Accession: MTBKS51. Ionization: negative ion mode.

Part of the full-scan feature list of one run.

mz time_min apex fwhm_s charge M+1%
441.973 2.96 2.1e1 5 - -
373.037 2.96 1.1e1 5 - -
797.086 2.97 6.2e1 3 - -
422.055 2.97 1.9e1 3 - -
781.097 2.97 1.8e1 3 - -
534.952 2.97 1.7e1 3 - -
345.914 2.97 1.2e1 3 - -
748.083 2.97 1.0e1 3 - -
601.907 2.97 9.1e0 4 - -
186.870 2.97 7.1e0 3 - -
152.895 2.98 2.9e1 4 - -
290.982 2.98 2.1e1 3 - -
728.202 2.98 5.3e1 3 1 31
173.867 2.98 5.1e0 3 - -
117.929 3.01 8.1e0 6 - -
429.145 3.04 2.2e1 4 - -
162.981 3.04 1.1e1 3 - -
103.919 3.04 8.1e0 4 - -
218.861 3.04 5.1e0 4 - -
102.947 3.05 2.2e1 8 - -
183.011 3.05 1.7e1 10 - -
134.988 3.09 7.1e0 3 - -
168.832 3.09 6.1e0 4 - -
116.927 3.09 3.4e1 26 - -
387.048 3.09 1.4e1 6 - -
173.870 3.09 1.4e1 5 - -
118.996 3.09 7.1e0 4 - -
494.081 3.10 2.3e1 3 - -
162.985 3.10 8.1e0 4 - -
389.043 3.10 5.1e0 4 - -
125.873 3.10 4.1e0 3 - -
152.901 3.11 1.1e1 5 - -
514.970 3.12 1.2e1 4 - -
383.097 3.13 5.4e1 4 - -
372.047 3.13 4.1e1 4 - -
152.895 3.13 1.4e1 7 - -
372.041 3.14 4.5e1 6 - -
172.830 3.15 1.1e1 8 - -
377.056 3.15 6.3e1 4 - -
476.986 3.15 2.4e1 3 - -
